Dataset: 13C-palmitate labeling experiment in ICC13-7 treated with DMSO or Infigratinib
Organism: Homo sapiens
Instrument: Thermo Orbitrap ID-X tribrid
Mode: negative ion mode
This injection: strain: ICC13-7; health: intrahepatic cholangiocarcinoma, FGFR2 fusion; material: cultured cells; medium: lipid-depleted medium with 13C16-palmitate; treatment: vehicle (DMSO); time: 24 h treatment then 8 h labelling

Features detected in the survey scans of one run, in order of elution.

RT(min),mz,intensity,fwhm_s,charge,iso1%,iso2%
23.59,90.971,2.7e5,11,-,-,-
23.60,144.975,3.9e5,5,-,-,-
23.60,122.968,3.0e5,5,1,1,-
23.60,160.949,2.3e5,11,-,-,-
23.60,116.929,1.6e5,5,-,-,-
23.64,94.981,1.6e6,8,1,1,-
23.64,166.957,3.6e5,19,-,-,-
23.64,162.960,2.9e5,24,-,-,-
23.64,78.959,2.4e5,11,-,-,-
23.65,122.967,3.0e5,10,-,-,-
23.65,100.986,1.9e5,11,-,-,-
23.68,76.970,6.3e5,16,-,-,-
23.68,144.975,3.5e5,8,-,-,-
23.68,90.971,3.1e5,13,-,-,-
23.69,116.960,5.0e5,5,-,-,-
23.69,122.967,4.3e5,11,-,-,-
23.72,94.981,1.6e6,11,-,-,-
23.72,144.975,3.5e5,5,-,-,-
23.72,122.968,2.4e5,8,-,-,-
23.74,175.043,4.5e5,16,-,-,-
23.74,116.960,2.8e5,5,1,0,9
23.74,116.929,1.7e5,8,-,-,-
23.74,156.943,1.4e5,18,1,2,-
23.77,144.975,3.6e5,11,-,-,-
23.77,204.913,2.8e5,19,-,-,-
23.77,78.959,2.6e5,13,-,-,-
23.77,122.968,2.2e5,8,1,0,-
23.78,100.986,1.4e6,5,1,1,-
23.78,116.960,4.1e5,13,1,0,6
23.78,122.967,2.8e5,8,1,0,-
23.78,160.949,2.1e5,8,1,2,-
23.81,94.981,1.7e6,11,-,-,-
23.81,188.939,2.7e5,11,-,-,-
23.81,182.931,1.4e5,21,-,-,-
23.81,138.941,1.3e5,8,1,1,1
23.83,122.967,2.8e5,11,1,0,-
23.83,144.975,2.1e5,8,-,-,-
23.83,175.043,1.8e5,7,1,16,-
23.83,160.949,1.6e5,11,-,-,-
23.83,156.943,1.4e5,5,-,-,-
23.86,94.981,1.7e6,11,-,-,-
23.86,100.986,1.5e6,8,1,1,-
23.86,76.970,6.3e5,16,-,-,-
23.86,90.971,3.1e5,11,-,-,-
23.86,116.929,1.8e5,13,-,-,-
23.87,144.975,3.5e5,8,-,-,-
23.90,94.981,1.7e6,8,-,-,-
23.90,175.043,4.8e5,8,1,6,-
23.90,166.957,2.8e5,8,-,-,-
23.90,105.000,2.3e5,6,-,-,-
23.90,156.943,1.2e5,4,-,-,-
23.90,194.906,1.0e5,19,-,-,-
23.96,144.975,2.3e5,9,-,-,-
23.99,94.981,1.5e6,8,-,-,-
23.99,100.986,1.5e6,5,-,-,-
23.99,175.043,4.2e5,8,-,-,-
23.99,144.975,3.6e5,11,-,-,-
23.99,188.939,3.6e5,18,-,-,-
23.99,162.960,3.5e5,13,1,1,-
23.99,116.960,2.3e5,5,-,-,-
24.01,166.957,3.7e5,13,-,-,-
24.01,122.967,2.5e5,8,-,-,-
24.01,144.975,2.2e5,11,-,-,-
24.01,175.043,2.0e5,5,1,14,8
24.01,116.959,1.7e5,5,-,-,-
24.01,160.949,1.2e5,11,-,-,-
24.04,100.986,1.5e6,11,1,1,-
24.04,78.959,2.6e5,8,-,-,-
24.04,116.960,2.2e5,11,-,-,-
24.05,122.968,2.9e5,8,-,-,-
24.05,116.960,1.5e5,9,-,-,-
24.05,160.949,1.1e5,8,-,-,-
24.08,144.975,3.3e5,8,-,-,-
24.08,78.959,2.5e5,8,-,-,-
24.10,122.967,2.3e5,11,-,-,-
24.13,175.043,4.9e5,13,-,-,-
24.13,90.971,3.3e5,11,-,-,-
24.13,116.960,2.0e5,8,-,-,-
24.14,122.967,2.9e5,5,-,-,-
24.14,100.986,2.4e5,5,-,-,-
24.14,144.975,2.1e5,10,-,-,-
24.17,94.981,1.7e6,11,-,-,-
24.17,100.986,1.3e6,8,-,-,-
24.17,212.075,8.1e5,81,-,-,-
24.17,144.975,2.8e5,8,-,-,-
24.19,100.986,2.7e5,5,-,-,-
24.19,122.967,2.2e5,27,-,-,-
24.19,116.929,2.1e5,16,-,-,-
24.19,156.943,1.4e5,11,-,-,-
24.19,194.906,1.3e5,16,-,-,-
24.22,94.981,1.7e6,13,-,-,-
24.22,175.043,4.9e5,8,-,-,-
24.22,122.968,1.8e5,8,1,2,-
24.23,100.986,2.8e5,9,-,-,-
24.23,144.975,2.3e5,9,-,-,-
24.26,76.970,6.5e5,21,-,-,-
24.26,90.971,3.7e5,13,-,-,-
24.26,166.957,3.3e5,13,-,-,-
24.26,96.970,2.2e5,13,-,-,-
24.26,162.960,2.1e5,11,-,-,-
24.28,100.986,1.5e6,8,-,-,-
24.28,144.975,3.5e5,11,-,-,-
24.28,175.043,2.0e5,4,-,-,-
24.31,94.981,1.7e6,8,1,0,-
24.31,105.000,2.4e5,11,-,-,-
24.31,194.906,1.2e5,11,-,-,-
24.32,122.968,2.0e5,5,-,-,-
24.32,116.960,1.5e5,13,-,-,-
24.35,94.981,1.8e6,11,1,0,3
24.35,175.043,5.1e5,8,1,5,3
24.35,78.959,2.6e5,11,-,-,-
24.35,166.957,2.6e5,8,-,-,-
24.35,96.970,2.2e5,8,-,-,-
24.35,162.960,1.8e5,6,-,-,-
24.39,94.981,1.7e6,13,-,-,-
24.39,100.986,1.2e6,5,-,-,-
24.39,76.970,6.2e5,8,-,-,-
24.39,90.971,3.7e5,13,-,-,-
24.39,144.975,2.8e5,11,-,-,-
24.39,162.960,1.7e5,9,-,-,-
24.39,194.906,1.4e5,5,-,-,-
24.41,100.986,2.7e5,5,-,-,-
24.41,144.975,2.3e5,8,-,-,-
24.41,116.929,2.2e5,22,-,-,-
24.41,166.957,1.1e5,11,-,-,-
24.41,116.960,1.0e5,5,-,-,-
24.44,100.986,1.2e6,8,-,-,-
24.44,144.975,2.8e5,8,-,-,-
24.44,194.906,1.3e5,16,-,-,-
24.45,122.967,2.2e5,14,-,-,-
24.48,175.043,5.2e5,13,1,0,-
24.50,100.986,1.2e6,5,-,-,-
24.53,94.981,1.7e6,8,-,-,-
24.53,105.000,2.2e5,7,-,-,-
24.53,162.960,2.0e5,8,1,2,2
24.53,188.939,1.9e5,22,-,-,-
24.54,116.960,1.3e5,35,-,-,-
24.57,166.957,2.4e5,19,-,-,-
24.57,116.929,2.2e5,16,1,1,-
24.57,156.943,1.6e5,38,-,-,-
24.59,144.975,2.8e5,8,-,-,-
24.59,100.986,2.5e5,16,-,-,-
24.59,122.967,2.1e5,14,-,-,-
24.62,94.981,1.7e6,11,-,-,-
24.62,175.043,5.1e5,8,1,0,1
24.63,175.043,2.1e5,5,1,1,-
24.68,144.975,2.1e5,11,-,-,-
24.71,94.981,1.7e6,16,-,-,-
24.71,162.960,1.9e5,14,-,-,-
24.73,175.043,5.2e5,8,-,-,-
24.73,122.968,1.8e5,5,-,-,-
24.76,100.986,1.2e6,19,-,-,-
24.76,90.971,4.1e5,16,-,-,-
24.76,105.000,2.4e5,16,-,-,-
24.76,166.957,1.9e5,11,-,-,-
24.76,188.939,1.2e5,8,1,3,-
24.80,94.981,1.7e6,11,1,0,3
24.80,76.970,6.6e5,24,-,-,-
24.80,96.970,2.3e5,41,-,-,-
24.82,144.975,2.5e5,11,-,-,-
24.82,116.929,2.3e5,16,-,-,-
24.82,122.967,1.6e5,11,-,-,-
24.82,194.906,1.4e5,22,-,-,-
24.82,166.957,1.0e5,8,-,-,-
24.85,175.043,5.2e5,8,1,6,-
24.85,175.043,2.3e5,8,1,14,-
24.85,188.939,1.3e5,27,-,-,-
24.86,100.986,1.1e6,5,-,-,-
24.86,144.975,1.9e5,8,-,-,-
24.89,94.981,1.7e6,13,-,-,-
24.89,175.043,5.0e5,8,1,7,3
24.89,144.975,2.4e5,8,-,-,-
24.91,100.986,2.8e5,8,-,-,-
24.91,166.957,1.8e5,14,-,-,-
24.94,76.970,6.5e5,11,-,-,-
24.94,144.975,2.1e5,8,-,-,-
24.94,122.968,1.1e5,7,-,-,-
24.95,175.043,2.2e5,5,-,-,-
24.95,144.975,2.0e5,11,-,-,-
24.98,105.000,2.3e5,16,-,-,-
25.00,175.043,5.6e5,5,-,-,-
25.00,144.975,2.4e5,16,-,-,-
25.00,156.943,1.4e5,11,-,-,-
25.00,162.960,1.4e5,41,-,-,-
25.07,94.981,1.7e6,11,-,-,-
25.07,100.986,1.0e6,11,-,-,-
25.07,76.970,6.6e5,22,-,-,-
25.07,116.929,2.4e5,14,-,-,-
25.09,122.967,1.8e5,16,-,-,-
25.09,172.958,9.9e4,16,-,-,-
25.12,76.970,6.4e5,16,-,-,-
25.12,175.043,5.6e5,8,-,-,-
25.13,100.986,2.4e5,5,-,-,-
25.16,212.075,8.5e5,43,-,-,-
25.16,175.043,5.3e5,8,-,-,-
25.16,78.959,2.4e5,19,-,-,-
25.16,144.975,2.3e5,8,-,-,-
25.16,166.957,1.9e5,33,-,-,-
25.16,156.943,1.5e5,14,-,-,-
25.16,233.166,9.9e4,206,-,-,-
25.18,100.986,1.1e6,8,-,-,-
25.18,144.975,1.9e5,11,-,-,-
25.18,122.967,1.5e5,8,-,-,-
25.18,172.958,1.1e5,18,-,-,-
25.18,116.928,9.8e4,8,-,-,-
25.21,175.043,5.5e5,14,-,-,-
25.22,116.929,2.5e5,11,1,1,3
25.22,100.986,2.4e5,8,-,-,-
25.25,144.975,2.5e5,14,-,-,-
25.27,100.986,2.5e5,4,-,-,-
25.27,122.967,1.7e5,11,-,-,-
25.30,94.981,1.7e6,8,-,-,-
25.30,100.986,1.0e6,6,-,-,-
25.30,105.000,2.2e5,5,-,-,-
25.30,144.975,2.2e5,11,-,-,-
25.30,188.939,1.0e5,5,-,-,-
25.31,144.975,2.0e5,11,-,-,-
25.31,194.906,1.6e5,14,-,-,-
25.34,94.981,1.7e6,8,-,-,-
25.34,76.970,6.3e5,8,-,-,-
25.34,90.971,4.3e5,14,-,-,-
25.34,105.000,2.2e5,11,-,-,-
25.34,144.975,2.2e5,11,-,-,-
25.36,100.986,2.5e5,6,-,-,-
25.36,116.929,2.4e5,14,-,-,-
25.39,105.000,2.2e5,5,-,-,-
25.40,100.986,9.8e5,11,-,-,-
25.40,175.043,5.7e5,14,1,6,3
25.40,188.939,1.1e5,6,-,-,-
25.40,116.928,9.9e4,11,-,-,-
25.43,144.975,2.3e5,11,1,0,-
25.43,122.968,1.4e5,8,-,-,-
25.45,194.906,1.7e5,8,-,-,-
25.48,76.970,6.3e5,14,-,-,-
25.48,105.000,2.2e5,5,-,-,-
25.48,188.939,1.1e5,8,-,-,-
25.49,100.986,2.4e5,5,-,-,-
25.49,175.043,2.3e5,5,-,-,-
25.49,144.975,2.0e5,11,1,1,-
25.52,94.981,1.7e6,14,-,-,-
25.54,156.943,1.5e5,22,-,-,-
25.57,100.986,9.9e5,14,-,-,-
25.57,194.906,1.6e5,14,-,-,-
25.57,162.960,1.0e5,10,-,-,-
25.58,175.043,5.6e5,11,-,-,-
25.58,116.929,2.3e5,5,-,-,-
25.58,144.975,2.2e5,11,-,-,-
25.58,122.967,1.4e5,11,-,-,-
25.58,172.958,1.0e5,19,-,-,-
25.61,105.000,2.3e5,10,1,1,1
25.63,156.943,1.5e5,24,-,-,-
25.63,122.967,1.2e5,11,-,-,-
25.66,94.981,1.7e6,8,-,-,-
25.66,175.043,5.7e5,8,-,-,-
25.67,116.929,2.3e5,11,-,-,-
25.67,144.975,2.1e5,16,-,-,-
25.67,122.968,1.3e5,8,-,-,-
25.70,94.981,1.6e6,11,-,-,-
25.70,76.970,6.3e5,8,-,-,-
25.70,166.957,1.5e5,14,-,-,-
25.72,175.043,2.4e5,5,1,6,1
25.72,188.939,1.0e5,8,-,-,-
25.75,212.075,8.5e5,52,-,-,-
25.75,175.043,5.6e5,12,1,2,3
25.75,194.906,1.7e5,8,1,1,-
25.75,162.960,1.2e5,8,-,-,-
25.76,144.975,2.0e5,6,-,-,-
25.76,122.967,1.4e5,11,-,-,-
25.80,94.981,1.7e6,14,-,-,-
25.80,100.986,9.5e5,11,-,-,-
25.81,144.975,2.1e5,5,-,-,-
25.81,166.957,1.5e5,14,-,-,-
25.81,116.928,1.0e5,11,-,-,-
25.84,212.075,7.4e5,8,-,-,-
25.89,76.970,6.2e5,11,-,-,-
25.89,90.971,4.7e5,11,-,-,-
25.89,116.929,2.5e5,16,-,-,-
25.89,162.960,1.2e5,13,-,-,-
25.90,144.975,2.1e5,5,-,-,-
25.90,172.958,1.0e5,11,-,-,-
25.93,116.929,2.5e5,14,-,-,-
25.93,194.906,1.8e5,24,-,-,-
25.95,100.986,1.0e6,8,1,0,-
25.95,175.043,5.9e5,14,-,-,-
25.95,144.975,1.9e5,8,-,-,-
25.95,122.968,1.4e5,5,-,-,-
25.98,94.981,1.7e6,14,-,-,-
25.98,90.971,4.5e5,8,-,-,-
25.98,162.960,1.3e5,14,1,1,-
25.98,188.939,1.2e5,24,-,-,-
25.99,144.975,2.2e5,5,-,-,-
25.99,166.957,1.8e5,8,-,-,-
25.99,156.943,1.6e5,14,-,-,-
25.99,172.958,1.0e5,16,-,-,-
26.02,122.967,1.5e5,15,-,-,-
26.04,175.043,2.4e5,9,-,-,-
26.07,166.957,1.3e5,8,-,-,-
26.08,100.986,9.1e5,8,-,-,-
26.08,175.043,5.5e5,11,1,6,3
26.08,144.975,2.0e5,8,-,-,-
26.11,76.970,6.1e5,16,-,-,-
26.11,116.929,2.5e5,8,-,-,-
26.16,94.981,1.7e6,22,-,-,-
26.16,100.986,8.7e5,5,-,-,-
26.17,175.043,2.4e5,5,1,0,8
26.17,100.986,2.3e5,5,-,-,-
26.17,144.975,2.0e5,5,-,-,-
26.17,122.968,1.1e5,5,-,-,-
26.20,94.981,1.8e6,11,-,-,-
26.20,76.970,6.1e5,22,-,-,-
26.20,175.043,5.5e5,8,1,0,-
26.20,116.929,2.2e5,8,-,-,-
26.22,100.986,2.4e5,9,-,-,-
26.22,144.975,1.9e5,11,-,-,-
26.22,194.906,1.8e5,8,-,-,-
26.22,122.967,1.3e5,11,-,-,-
26.25,100.986,9.4e5,8,1,0,1
26.25,76.970,6.1e5,11,-,-,-
26.25,144.975,2.2e5,8,-,-,-
26.25,156.943,1.5e5,26,1,1,9
26.25,162.960,1.5e5,24,-,-,-
26.25,188.939,1.2e5,11,-,-,-
26.25,233.166,1.1e5,35,-,-,-
26.26,175.043,2.5e5,8,-,-,-
26.26,100.986,2.3e5,8,1,1,3
26.26,144.975,1.8e5,11,-,-,-
26.26,166.957,1.6e5,21,-,-,-
26.26,172.958,1.2e5,33,-,-,-
26.26,122.968,1.2e5,11,-,-,-
26.29,175.043,5.6e5,5,-,-,-
26.29,116.929,2.5e5,14,-,-,-
26.29,105.000,2.2e5,9,-,-,-
26.31,100.986,9.6e5,8,1,0,1
26.31,144.975,2.3e5,8,-,-,-
26.34,94.981,1.6e6,11,-,-,-
26.34,90.971,4.7e5,11,-,-,-
26.35,194.906,1.9e5,8,-,-,-
26.38,175.043,6.0e5,14,1,6,-
26.43,100.986,8.4e5,8,-,-,-
26.43,76.970,6.0e5,11,-,-,-
26.44,144.975,2.0e5,5,-,-,-
26.47,90.971,4.9e5,14,-,-,-
26.52,116.929,2.5e5,8,-,-,-
26.52,144.975,1.9e5,8,-,-,-
26.52,122.967,1.1e5,11,-,-,-
26.53,100.986,8.7e5,11,-,-,-
26.53,144.975,1.8e5,8,-,-,-
26.53,156.943,1.6e5,11,-,-,-
26.53,166.957,1.3e5,16,-,-,-
26.56,94.981,1.6e6,11,-,-,-
26.56,116.929,2.5e5,14,-,-,-
26.56,78.959,1.7e5,11,-,-,-
26.58,175.043,5.9e5,8,-,-,-
26.58,144.975,1.9e5,14,-,-,-
26.58,194.906,1.9e5,14,-,-,-
26.58,122.967,1.1e5,5,-,-,-
26.61,94.981,1.7e6,19,-,-,-
26.61,105.000,2.4e5,15,-,-,-
26.62,194.906,1.1e5,8,-,-,-
26.62,122.967,1.1e5,11,-,-,-
26.66,76.970,6.0e5,14,-,-,-
26.66,144.975,1.8e5,8,-,-,-
26.67,175.043,2.5e5,5,1,1,7
26.67,144.975,1.8e5,14,-,-,-
26.67,122.967,1.0e5,6,-,-,-
26.70,212.075,8.3e5,11,-,-,-
26.70,116.929,2.5e5,14,1,0,-
26.72,100.986,8.8e5,16,-,-,-
26.72,175.043,2.5e5,5,1,1,7
26.75,94.981,1.6e6,11,-,-,-
26.75,144.975,2.1e5,7,1,2,-
26.75,156.943,1.5e5,10,-,-,-
26.75,172.958,1.2e5,13,-,-,-
26.76,175.043,5.9e5,11,-,-,-
26.76,166.957,1.5e5,13,-,-,-
26.76,116.928,1.0e5,8,-,-,-
26.76,122.968,9.9e4,14,1,2,-
26.79,76.970,6.2e5,14,-,-,-
26.79,144.975,2.0e5,8,1,3,-
26.79,156.943,1.5e5,11,-,-,-
26.81,175.043,2.6e5,6,-,-,-
26.81,116.929,2.5e5,5,-,-,-
26.84,94.981,1.7e6,14,1,0,3
26.84,212.075,8.7e5,14,-,-,-
26.84,100.986,7.9e5,8,1,0,1
26.85,194.906,2.0e5,26,-,-,-
26.85,172.958,1.2e5,19,-,-,-
26.85,116.928,1.1e5,8,-,-,-
26.88,94.981,1.7e6,19,1,0,3
26.88,90.971,5.3e5,30,-,-,-
26.88,116.929,2.5e5,8,-,-,-
26.88,105.000,2.2e5,16,-,-,-
26.90,175.043,6.1e5,11,1,5,-
26.93,100.986,9.0e5,8,-,-,-
26.93,156.943,1.6e5,14,-,-,-
26.93,166.957,1.3e5,14,-,-,-
26.94,144.975,1.8e5,8,-,-,-
26.97,94.981,1.7e6,8,-,-,-
26.97,116.929,2.6e5,11,-,-,-
26.99,100.986,7.8e5,5,-,-,-
